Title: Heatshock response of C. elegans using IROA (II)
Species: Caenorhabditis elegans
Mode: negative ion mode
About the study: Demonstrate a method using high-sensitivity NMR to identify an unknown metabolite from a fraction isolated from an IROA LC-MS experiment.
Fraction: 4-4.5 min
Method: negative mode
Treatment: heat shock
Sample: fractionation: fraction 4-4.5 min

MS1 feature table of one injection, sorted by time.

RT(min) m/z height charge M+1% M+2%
6.45 219.106 2.7e4 - - -
6.45 141.056 2.7e4 - - -
6.47 112.973 1.2e5 - - -
6.47 241.107 1.1e5 - - -
6.47 446.904 8.9e4 - - -
6.47 308.906 3.6e4 - - -
6.47 92.929 3.0e4 - - -
6.47 268.906 2.4e4 - - -
6.49 113.002 2.4e5 - - -
6.49 189.113 7.1e4 - - -
6.49 202.918 6.3e4 - - -
6.49 178.050 4.2e4 - - -
6.49 145.941 4.0e4 - - -
6.51 297.133 2.0e5 - - -
6.51 317.950 2.7e4 - - -
6.51 174.937 2.6e4 - - -
6.53 112.999 1.6e5 - - -
6.53 112.974 1.3e5 - - -
6.53 148.949 2.4e4 - - -
6.55 182.009 5.7e4 - - -
6.55 205.935 2.6e4 - - -
6.55 207.918 2.1e4 - - -
6.57 359.134 5.0e4 - - -
6.57 267.106 2.2e4 - - -
6.59 112.982 1.7e5 - - -
6.59 174.948 1.3e5 - - -
6.59 243.123 5.7e4 - - -
6.59 112.953 3.3e4 - - -
6.59 152.035 2.3e4 - - -
6.61 178.948 4.1e5 - - -
6.61 147.045 3.0e4 - - -
6.61 227.966 2.8e4 - - -
6.63 246.935 8.9e4 - - -
6.63 244.947 7.0e4 - - -
6.63 182.977 4.3e4 - - -
6.63 250.975 3.0e4 - - -
6.63 244.939 2.9e4 - - -
6.63 183.012 2.7e4 - - -
6.63 186.113 2.3e4 - - -
6.63 318.890 2.2e4 - - -
6.65 269.076 3.6e5 - - -
6.65 195.051 3.5e5 - - -
6.65 202.088 1.4e5 - - -
6.65 244.984 8.3e4 - - -
6.65 177.952 3.6e4 - - -
6.65 112.954 3.5e4 - - -
6.65 114.938 3.3e4 - - -
6.65 180.989 2.8e4 - - -
6.65 272.898 2.4e4 - - -
6.67 193.064 6.7e5 - - -
6.67 199.084 5.9e5 - - -
6.67 195.070 5.9e5 - - -
6.67 96.970 4.8e5 - - -
6.67 190.050 2.2e5 - - -
6.67 196.074 2.0e5 - - -
6.67 114.990 1.9e5 - - -
6.67 132.991 1.7e5 - - -
6.67 266.067 1.7e5 - - -
6.67 147.067 1.3e5 - - -
6.67 260.047 9.2e4 - - -
6.67 205.931 5.4e4 - - -
6.67 324.923 3.1e4 - - -
6.67 314.923 2.3e4 - - -
6.69 166.993 7.0e4 - - -
6.69 218.964 2.8e4 - - -
6.69 502.587 2.6e4 - - -
6.69 150.086 2.6e4 - - -
6.69 291.144 2.4e4 - - -
6.71 144.045 2.5e5 - - -
6.71 153.075 1.5e5 - - -
6.71 296.980 6.3e4 - - -
6.71 181.086 6.1e4 - - -
6.73 113.002 2.7e5 - - -
6.73 343.139 2.0e5 - - -
6.73 297.133 8.1e4 - - -
6.73 152.072 7.7e4 - - -
6.73 174.980 7.3e4 - - -
6.73 184.992 4.3e4 - - -
6.73 111.009 4.3e4 - - -
6.73 150.954 2.6e4 - - -
6.73 189.113 2.5e4 - - -
6.73 317.123 2.2e4 - - -
6.73 141.030 2.1e4 - - -
6.75 112.982 1.4e5 - - -
6.75 269.102 8.5e4 - - -
6.75 316.896 2.5e4 - - -
6.77 169.877 3.8e4 - - -
6.77 231.123 3.6e4 - - -
6.79 146.901 2.6e4 - - -
6.79 127.003 2.6e4 - - -
6.81 112.974 1.6e5 - - -
6.81 174.933 9.5e4 - - -
6.81 90.995 9.3e4 - - -
6.81 221.081 9.2e4 - - -
6.81 197.081 7.1e4 - - -
6.81 174.987 3.6e4 - - -
6.83 150.094 3.3e4 - - -
6.85 145.086 3.0e5 1 16 -
6.85 135.045 5.2e4 - - -
6.85 259.118 4.3e4 - - -
